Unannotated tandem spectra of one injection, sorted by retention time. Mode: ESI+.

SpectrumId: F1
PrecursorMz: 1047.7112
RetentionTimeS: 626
mz: [87.0448,158.9661,164.9127,183.0622,226.9505,277.1396,430.9034,553.2737,667.0040,743.5611,794.7791,802.9200,876.1488,921.5783,973.6783,979.6771,986.0867,994.6969,1001.7042,1018.9548,1019.2170,1023.7139,1024.2056,1024.3500,1024.6940,1040.4762,1043.6506,1044.0876,1044.2274,1044.7103,1045.2451,1045.4900,1045.8281,1047.7133]
I: [6,5,2,2,4,2,3,2,2,3,2,2,3,2,2,2,2,2,2,2,3,7,5,2,3,2,2,2,6,3,5,3,3,100]

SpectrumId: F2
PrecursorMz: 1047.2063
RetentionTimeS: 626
mz: [87.0456,181.1152,226.9536,292.2297,371.2324,533.3419,671.4473,683.0112,706.4620,878.2435,959.6126,960.6458,971.6816,972.2140,973.8796,976.9929,996.2225,1008.5020,1009.6107,1012.4278,1019.2063,1019.4653,1023.7001,1024.1968,1024.7084,1025.1974,1039.8518,1043.4996,1043.7723,1043.9589,1044.2333,1044.4724,1044.7217,1045.2418,1047.2081]
I: [1,1,3,1,1,1,1,2,1,1,2,1,1,1,2,1,1,2,2,1,1,1,4,5,4,2,1,1,2,2,4,1,4,3,100]

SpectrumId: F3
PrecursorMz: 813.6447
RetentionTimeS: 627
mz: [135.1078,140.1472,150.1266,151.1319,349.1685,481.7869,527.3267,557.3978,576.5406,587.5728,610.9949,673.4727,701.5030,704.5309,741.4474,741.6434,742.5451,791.5165,810.5376,810.5927,810.9041,811.5264,811.6168,811.6832,812.1359,813.6443]
I: [2,3,40,6,2,2,2,4,3,2,2,2,5,2,2,2,4,2,2,4,2,3,14,4,4,100]

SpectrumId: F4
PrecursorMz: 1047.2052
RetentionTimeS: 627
mz: [87.0427,342.2028,359.1952,475.2875,487.3182,536.8615,629.2723,696.1426,735.5273,803.2419,844.5569,878.6135,971.5901,996.2020,1005.4619,1023.6909,1024.1984,1024.7145,1025.7196,1027.0786,1043.4540,1044.2181,1044.7449,1045.2264,1045.2950,1045.6016,1047.2053]
I: [1,2,1,2,2,1,1,1,1,1,1,1,1,1,1,5,6,3,2,1,1,3,6,3,2,2,100]

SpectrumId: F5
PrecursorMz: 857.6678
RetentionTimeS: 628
mz: [87.0434,101.0989,175.1285,325.2127,438.2807,467.3175,488.3192,496.3238,554.3704,583.8963,603.4146,612.4186,641.4291,641.9394,735.4930,785.5851,802.8975,803.5390,854.4868,854.6071,854.7206,855.6053,855.6447,856.1176,857.6655]
I: [3,2,2,2,3,2,2,2,3,3,2,3,4,2,3,2,2,3,2,3,2,3,3,3,100]

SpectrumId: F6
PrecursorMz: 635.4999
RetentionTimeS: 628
mz: [99.0843,129.9849,132.9872,158.9613,175.1521,226.9462,255.1180,283.2643,294.9779,295.1865,327.1866,351.2257,352.2258,352.2540,362.9257,365.1185,365.1438,377.2941,402.0078,430.9084,431.9247,467.3491,568.4343,621.4086,627.0480,632.0880,632.4069,632.5156,632.7639,632.9460,633.0988,633.4193,633.4583,633.5468,633.8853,635.5004]
I: [6,4,5,10,4,18,6,6,4,4,4,71,8,4,8,4,4,6,4,11,5,4,4,4,5,4,9,6,4,7,4,7,14,4,4,100]

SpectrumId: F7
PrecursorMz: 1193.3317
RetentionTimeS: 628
mz: [226.9478,233.0751,290.2777,345.2323,430.9205,447.3004,511.3422,640.4740,706.1501,721.8208,734.1296,738.8479,778.0189,795.5344,833.3810,911.6363,912.6547,951.6804,968.2847,969.6752,1064.7363,1117.7753,1171.7135,1173.0864,1187.3171,1189.7372,1190.8313,1191.0804,1191.3505,1191.6006,1191.6958,1191.7715,1193.3346]
I: [2,1,2,1,1,1,1,1,1,1,2,2,1,1,1,1,1,1,2,2,1,1,1,1,1,1,1,2,2,1,1,1,100]

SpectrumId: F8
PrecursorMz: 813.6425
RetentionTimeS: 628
mz: [87.9432,150.1275,151.1261,175.1525,266.2116,285.8604,313.1943,315.1928,321.2145,325.2173,367.2782,409.2671,417.2388,460.2742,501.2910,502.3042,679.5574,701.5054,702.5079,703.5090,743.5124,749.0008,769.5043,770.4991,809.5894,809.6801,810.5559,810.6306,810.7615,811.5918,811.9714,813.6421]
I: [1,24,2,2,1,2,1,1,2,1,1,2,3,2,3,2,2,23,8,2,2,2,10,5,2,1,4,2,2,6,2,100]

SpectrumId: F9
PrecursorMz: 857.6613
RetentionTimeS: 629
mz: [87.0380,206.1355,264.1738,273.1787,305.8722,351.2141,438.2916,554.8749,612.4053,670.4716,699.4854,701.5016,796.5525,803.2231,803.5505,853.5927,853.6563,854.5111,854.5728,854.6281,855.5796,855.6838,857.6686]
I: [2,2,2,2,3,2,3,2,2,2,2,3,2,3,2,2,2,2,3,2,6,2,100]

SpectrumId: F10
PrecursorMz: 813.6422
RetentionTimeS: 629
mz: [150.1263,151.1303,185.1156,200.1242,226.9525,283.2611,327.1964,349.2220,354.3740,417.2279,418.2428,460.2755,531.8184,681.5428,682.9620,701.5044,702.5081,703.5015,730.7905,742.5345,743.5363,769.4921,770.5106,809.5332,810.1667,810.5792,811.2523,811.5258,811.5427,811.6254,813.6420]
I: [29,7,1,1,2,3,2,2,2,5,2,4,2,2,2,24,14,2,2,4,3,14,6,2,1,4,2,4,5,8,100]

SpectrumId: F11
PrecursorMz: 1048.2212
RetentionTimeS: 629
mz: [100.0837,226.9488,229.1398,321.0522,331.1565,341.2145,343.2367,355.2487,431.2287,491.3053,498.9028,573.8787,742.5288,766.1761,822.8898,879.9097,894.1101,907.6511,908.5514,908.6991,961.2614,971.6567,1017.6801,1023.0343,1023.6915,1024.2070,1024.5083,1024.6919,1044.7098,1045.2393,1045.7612,1046.1084,1046.3347,1046.5243,1046.7001,1048.2191]
I: [2,2,1,2,2,2,2,2,1,1,2,1,2,2,2,2,2,2,2,2,2,2,2,1,7,5,1,5,4,3,6,3,1,2,100,71]

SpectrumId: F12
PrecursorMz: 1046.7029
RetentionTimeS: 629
mz: [79.0855,226.9530,248.1307,255.1586,300.1778,362.9434,387.2367,418.2389,430.9209,445.2744,447.8984,631.9260,702.5054,794.1545,823.3359,827.9741,884.3399,994.6651,997.7252,1023.4696,1023.5425,1023.7219,1024.2015,1024.7040,1025.1556,1042.4684,1043.6656,1043.7734,1044.2557,1044.6609,1044.7234,1044.8842,1046.7015]
I: [2,4,2,2,2,2,2,3,2,2,2,2,4,2,2,2,2,2,2,2,2,4,6,6,2,2,2,2,4,3,8,2,100]

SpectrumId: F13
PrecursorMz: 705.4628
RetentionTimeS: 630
mz: [158.9650,215.1439,226.9516,248.1595,362.9228,365.1338,418.2387,430.9135,621.3569,649.7619,670.4412,690.4619,701.5059,702.5049,703.5262,705.4657]
I: [10,5,25,6,5,13,5,20,3,3,3,6,4,9,8,100]

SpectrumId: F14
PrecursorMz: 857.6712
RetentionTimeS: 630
mz: [99.0797,101.0700,117.0899,175.1313,215.1444,226.9521,380.2499,381.2638,389.2525,409.2573,438.2885,467.8044,496.8276,583.3934,599.4249,603.4290,701.5043,737.5132,789.5856,790.5950,795.5527,802.8925,803.2216,803.5673,853.6354,853.7868,854.5793,854.6369,855.6003,855.6502,855.6945,857.6653]
I: [2,2,2,2,2,5,2,2,3,2,3,2,2,2,2,2,2,2,3,2,2,3,5,4,3,3,4,2,3,2,2,100]

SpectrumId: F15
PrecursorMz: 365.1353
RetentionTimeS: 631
mz: [90.9763,135.0816,158.9638,159.9580,162.9952,226.9532,227.9551,243.0704,243.0969,252.8672,265.0981,297.9218,299.9834,310.3475,350.3192,363.1783,363.2160,363.2470,365.1349]
I: [13,1,7,1,1,8,1,1,3,1,1,1,1,1,1,1,1,1,100]

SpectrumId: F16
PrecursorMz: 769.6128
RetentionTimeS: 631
mz: [93.0693,151.0964,158.9621,188.8277,226.9512,231.0879,254.0566,325.0923,343.2130,362.9290,383.2032,417.2347,430.9089,487.2708,498.8347,498.8871,499.9095,513.3808,566.8844,634.8669,699.5326,701.5006,702.4990,706.6017,724.6353,725.0960,744.1572,744.4987,765.5888,765.6442,766.5646,766.6204,767.5037,767.5768,767.7255,769.6169]
I: [2,2,12,2,23,2,2,2,2,5,2,4,8,2,2,3,2,2,5,3,2,4,2,2,2,2,2,2,4,3,5,2,4,8,2,100]

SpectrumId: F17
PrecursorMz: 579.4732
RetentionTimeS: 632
mz: [160.8726,163.0033,186.1152,216.9296,226.9490,229.0036,235.0030,243.9420,247.0615,249.1458,253.0922,258.9538,261.1420,269.1394,274.8822,280.3055,295.1322,295.2025,296.2088,296.2569,332.1463,340.9671,359.1183,366.1074,447.8970,575.3998,576.2502,576.3681,576.4160,576.4896,577.2644,577.3818,577.4266,577.4773,577.5720,579.4727]
I: [3,3,4,2,6,2,2,3,2,3,4,2,3,3,3,2,2,18,4,3,3,5,3,2,3,4,2,6,5,4,5,6,3,4,3,100]

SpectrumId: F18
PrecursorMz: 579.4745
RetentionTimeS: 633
mz: [90.9755,121.1027,158.9621,172.9413,210.8231,224.0962,226.9455,271.9529,272.9715,282.2743,295.2060,296.1982,301.1750,314.3508,325.2117,362.9412,366.1284,404.2724,404.3617,411.1503,417.2556,430.9196,442.8747,472.9634,473.3719,510.9272,542.5238,562.5462,572.0201,573.7957,576.4433,576.5500,577.2977,577.3645,577.4062,579.4719]
I: [4,3,5,3,2,2,8,2,2,3,40,4,3,3,3,2,3,3,2,2,2,4,2,3,3,3,3,3,3,3,4,5,2,5,6,100]

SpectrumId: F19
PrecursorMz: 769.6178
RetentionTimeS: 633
mz: [101.0694,135.0030,150.1274,158.9630,159.9633,226.9487,265.9644,284.2656,326.9450,329.2384,362.9201,367.2167,430.9034,474.2708,487.2950,497.2256,498.9003,513.3782,566.8902,567.8958,634.8680,701.0069,721.3741,745.5176,748.8249,750.4957,753.0074,753.5152,765.6169,766.5593,766.6149,767.0180,767.1979,767.6043,769.6136]
I: [3,1,2,6,2,15,2,2,2,2,7,1,4,1,2,1,6,1,6,1,2,1,1,1,1,1,1,1,2,1,2,2,1,7,100]

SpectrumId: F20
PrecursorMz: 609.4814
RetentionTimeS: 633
mz: [212.0886,226.9509,283.1644,284.1610,292.8646,293.1446,327.1959,328.1950,329.2463,336.9224,404.9080,472.1477,543.4073,563.3773,600.5741,606.4075,606.4520,607.4017,607.4577,607.5311,607.9160,609.4858]
I: [6,7,12,9,5,5,7,6,9,8,5,5,5,5,7,9,7,5,13,11,62,100]

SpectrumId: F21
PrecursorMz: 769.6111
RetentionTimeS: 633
mz: [81.0302,90.9760,158.9637,200.9509,226.9497,323.8375,362.8943,362.9214,363.9257,419.2478,430.9150,487.3002,498.8990,503.0196,513.3594,514.3778,566.8169,566.8938,630.6356,634.8732,701.5189,702.8747,744.4816,744.8426,765.5083,765.5532,765.5983,765.6507,766.5419,766.6077,766.6247,767.5231,767.5847,767.9656,768.0170,769.6133]
I: [1,3,5,2,24,1,1,7,1,1,8,2,5,1,2,2,2,7,1,1,2,2,2,2,2,3,3,2,2,3,3,2,5,2,3,100]

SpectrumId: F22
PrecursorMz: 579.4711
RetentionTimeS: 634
mz: [90.9742,107.0853,145.9825,151.1100,153.1838,173.1391,202.9595,226.9504,262.2505,273.0245,281.1034,287.1067,295.2075,296.1993,299.3008,309.2770,325.2086,335.1562,360.3003,365.1266,372.9648,442.9731,443.0926,537.0005,559.4033,559.8584,571.0598,575.4153,575.7988,576.4011,576.5034,576.5419,576.7865,576.8195,577.5263,579.4728]
I: [5,3,3,4,4,3,5,9,6,5,3,5,29,3,5,3,4,4,5,3,6,3,4,4,5,5,3,4,4,6,7,5,3,4,9,100]

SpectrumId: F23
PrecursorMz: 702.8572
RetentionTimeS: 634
mz: [87.0431,158.9660,226.9510,294.9386,325.2216,362.9205,365.1298,387.2512,388.2545,403.2437,430.9132,447.2895,498.8963,566.8962,621.4142,642.9055,653.4162,698.9594,699.4792,699.5435,700.4571,700.5706]
I: [8,15,100,6,8,23,19,9,7,6,31,8,13,9,9,6,6,16,19,14,7,8]

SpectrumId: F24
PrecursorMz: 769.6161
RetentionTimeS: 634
mz: [90.9783,101.0714,105.9024,158.9612,159.1110,214.1730,226.9501,294.9409,326.8685,335.2291,362.9219,408.0851,425.3077,430.9099,431.9272,459.4030,498.8992,566.8854,633.4773,634.8889,634.9924,702.8679,704.5677,750.4895,754.1291,765.5229,765.6177,765.6636,766.4981,766.6004,767.0585,767.1920,767.5453,767.6017,767.7526,769.6146]
I: [1,3,1,4,1,1,25,2,1,1,5,1,1,3,1,1,6,5,1,2,1,1,1,1,1,1,2,1,1,2,1,1,2,4,2,100]

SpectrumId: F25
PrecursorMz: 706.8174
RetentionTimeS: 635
mz: [90.9767,99.0804,226.9527,282.1902,294.9374,306.2024,363.9200,365.1380,366.1296,430.9111,445.2762,561.3647,642.5425,669.4246,670.9876,689.2300,703.5370,704.4703,704.5403,704.8315,704.9164,704.9660,705.1704,705.3162,706.8177]
I: [2,2,9,2,2,4,2,4,2,2,2,2,2,2,2,2,2,5,3,2,3,4,2,2,100]

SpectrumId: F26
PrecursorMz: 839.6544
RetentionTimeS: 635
mz: [158.9665,161.0172,226.9482,227.9465,256.9551,294.9381,298.0042,362.9217,430.9096,498.9064,557.4008,566.8859,570.9238,583.4687,596.3820,634.8657,682.6298,702.8463,702.8731,703.5283,706.5989,812.8871,821.5594,821.8929,822.2231,835.5839,835.6555,836.5695,836.6410,836.9837,837.6134,839.6542]
I: [2,1,14,2,2,2,2,11,5,3,1,6,1,2,2,3,2,2,3,3,2,2,3,3,2,2,2,3,4,2,5,100]

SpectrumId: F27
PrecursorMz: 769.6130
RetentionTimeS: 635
mz: [101.0688,131.0244,158.9631,170.0527,185.1330,226.9502,254.9745,259.0614,322.7208,362.9211,430.9144,455.3194,461.2492,481.3316,498.9015,513.3770,566.8871,573.4441,613.8873,627.5046,630.5144,634.8696,635.1744,704.6400,706.1525,765.5925,766.5141,766.6028,766.6536,767.2059,767.4075,767.4640,767.5392,767.6232,767.7382,769.6151]
I: [2,1,4,1,1,24,1,1,2,6,4,1,1,2,4,1,3,1,1,1,1,3,1,1,2,2,2,5,2,1,1,1,4,3,1,100]

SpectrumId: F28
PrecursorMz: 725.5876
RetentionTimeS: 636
mz: [200.1166,216.9213,383.2080,391.2646,401.2234,485.3928,588.5197,590.9854,641.3984,685.4310,686.4402,687.4456,688.4428,689.2127,700.4079,701.2297,703.3261,704.4658,705.4565,705.8014,706.1499,706.4409,706.4878,706.8137,707.1616,707.4806,717.7565,722.5484,722.5971,723.5270,723.5799,725.5905]
I: [3,2,2,2,3,3,2,2,2,45,23,6,2,2,2,2,2,4,5,4,18,3,7,10,8,2,2,2,2,6,3,100]

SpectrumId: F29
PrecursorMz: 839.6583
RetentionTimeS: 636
mz: [97.1022,117.0953,158.9595,226.9518,333.2636,362.9237,367.2194,417.2779,430.9135,451.2994,498.9017,502.2917,555.3681,566.8840,634.8738,702.8571,703.5406,704.5326,770.8658,821.0534,821.5590,821.8824,822.5634,835.6010,835.6839,836.6241,836.6731,836.8914,837.0399,837.4727,837.5745,837.6357,839.6576]
I: [1,1,4,17,1,7,1,1,5,1,3,2,1,7,3,5,1,2,2,2,1,2,2,2,1,2,2,2,1,2,4,5,100]

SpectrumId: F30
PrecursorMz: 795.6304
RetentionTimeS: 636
mz: [81.0322,101.0958,117.0891,136.1101,158.9639,175.1333,226.9460,235.1591,239.8180,244.1615,273.1642,286.8554,408.2592,409.7643,447.2921,467.3268,485.2841,486.2877,496.8242,525.3493,554.3673,554.8694,583.3931,583.9043,611.4080,612.4055,661.4493,670.4530,699.9796,747.4926,792.5325,792.5871,792.6245,793.4987,793.5671,795.6301]
I: [2,3,3,2,2,3,5,2,2,2,2,3,2,2,4,2,3,2,2,5,3,3,4,3,2,4,2,2,2,4,4,2,2,18,5,100]

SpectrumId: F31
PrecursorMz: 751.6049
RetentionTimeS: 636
mz: [158.9617,226.9465,255.2129,437.1956,443.2466,463.3167,464.3255,465.3412,471.2947,471.3286,614.9177,615.5014,652.1547,675.5564,681.5559,682.5637,692.5540,693.3478,703.5269,704.5465,706.4819,709.3770,711.3920,725.1475,725.4934,747.4766,747.6130,748.1780,748.2182,748.5158,748.6000,748.8475,749.1600,749.4913,749.5845,751.6031]
I: [7,4,8,6,5,4,4,5,5,5,4,6,4,5,5,5,4,6,5,6,11,6,5,8,5,7,5,8,5,9,6,7,11,6,19,100]

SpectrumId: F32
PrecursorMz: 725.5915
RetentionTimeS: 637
mz: [87.0437,158.9653,226.9516,321.2077,337.0962,401.2194,573.3549,588.4802,588.5389,589.5305,664.4730,685.4352,686.4374,687.4354,705.4583,706.1492,706.4721,706.8197,707.1527,707.4415,723.5560,723.7225,725.5890]
I: [1,2,4,1,2,2,1,1,3,3,2,39,15,2,3,8,7,8,2,1,4,2,100]

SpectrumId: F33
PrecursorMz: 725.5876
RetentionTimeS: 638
mz: [226.9531,387.2487,404.2509,420.8888,543.4185,588.5416,589.5341,590.5356,597.3889,685.3292,685.3715,685.4361,686.4351,687.4433,691.8964,705.7976,706.1500,706.4822,706.8176,707.4700,722.9902,723.4963,723.5793,725.5906]
I: [2,2,1,2,2,3,2,1,1,2,2,29,11,4,1,2,7,9,6,1,2,4,3,100]

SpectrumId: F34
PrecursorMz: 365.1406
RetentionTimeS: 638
mz: [85.9956,90.9757,91.9787,158.9622,161.0113,162.9792,162.9960,201.0499,226.9499,227.9548,243.0960,265.1783,281.0621,295.0789,296.9929,362.2346,363.2495]
I: [4,100,6,72,4,4,4,4,95,9,12,4,5,4,4,6,8]

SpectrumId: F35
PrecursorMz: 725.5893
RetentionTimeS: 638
mz: [226.9497,229.1387,588.5305,683.8408,685.4364,686.4373,687.4487,705.8112,706.1494,706.4733,706.8131,707.1403,707.5055,709.8275,721.5773,723.1602,723.4935,723.5571,723.8571,725.5888]
I: [3,1,3,1,26,11,4,2,8,3,3,1,1,1,1,2,4,4,2,100]

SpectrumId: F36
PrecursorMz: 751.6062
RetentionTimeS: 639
mz: [90.9779,161.1348,165.0976,226.9506,325.2096,326.2169,401.2556,403.2605,430.9104,465.3238,681.5633,683.5041,692.5609,706.1374,707.2639,709.3757,710.3831,711.3813,725.1485,725.4868,725.8080,726.1512,733.4855,735.5696,747.5848,748.1693,748.4451,748.5233,748.5982,748.8381,749.4894,749.5887,749.8413,749.9644,750.0215,751.6039]
I: [2,2,2,3,3,2,2,4,3,6,2,3,3,2,3,4,4,2,9,13,5,5,3,2,5,4,2,2,7,5,7,10,2,6,4,100]

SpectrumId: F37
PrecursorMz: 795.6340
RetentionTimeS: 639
mz: [81.0310,99.0796,117.0904,130.1577,136.1156,158.9593,175.1311,226.1134,226.9521,247.8300,255.1414,351.2226,371.2493,389.2483,403.2686,409.2686,421.9517,447.2879,467.3044,485.2922,486.2841,496.3316,505.3256,525.3518,583.4092,669.9437,679.4398,747.4923,748.5052,757.9995,791.5903,792.0304,793.4297,793.4979,793.6094,795.6326]
I: [3,3,3,2,3,2,2,2,3,4,2,2,3,3,3,4,2,2,2,3,2,3,2,3,4,2,2,3,3,2,2,4,2,13,3,100]

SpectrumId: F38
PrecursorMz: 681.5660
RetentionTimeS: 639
mz: [90.9764,175.9548,223.1022,325.2078,337.1053,338.1023,343.1837,365.1359,366.1378,369.2420,371.2261,379.9187,403.2651,495.2526,531.5978,607.3818,650.7996,665.4670,676.2425,678.4208,678.5498,679.4418,679.5264,679.5986,679.9627,681.5646]
I: [6,3,3,12,32,6,5,54,12,3,3,4,4,3,3,3,3,3,3,7,4,11,10,3,3,100]

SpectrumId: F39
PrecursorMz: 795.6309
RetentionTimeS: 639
mz: [117.0927,136.1089,167.0713,226.9469,305.8879,325.8946,359.1897,385.2317,413.2859,434.7936,434.9705,438.2798,467.3034,485.2912,486.2950,495.3147,496.3363,505.3479,513.3579,525.3411,554.3716,679.4500,702.8013,725.4738,748.4807,791.8865,792.0479,792.2099,792.5274,792.6361,793.4264,793.4932,793.5678,793.6203,793.9015,795.6320]
I: [2,2,1,3,2,2,2,1,1,1,1,2,2,3,2,1,2,2,1,3,2,1,1,1,1,2,2,2,2,2,2,13,3,2,1,100]

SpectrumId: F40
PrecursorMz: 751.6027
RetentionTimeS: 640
mz: [90.9788,226.9483,283.2602,296.0929,325.2099,362.9222,409.2705,464.3202,465.3376,469.2801,469.3492,487.3269,651.9427,681.5645,684.5023,685.4347,692.5709,693.5827,694.7666,709.8094,724.8140,725.1474,725.4780,725.7339,725.8188,726.4992,746.0255,747.5813,748.1698,748.4752,748.5110,749.1647,749.4984,749.5662,749.8484,751.6064]
I: [2,3,2,2,3,2,3,2,3,3,3,2,2,3,3,2,4,3,2,4,3,8,10,3,8,3,2,3,3,5,7,3,9,5,3,100]

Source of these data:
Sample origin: Homo sapiens
Acquired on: maXis
Material: feces
Dataset: Danone fermentation study
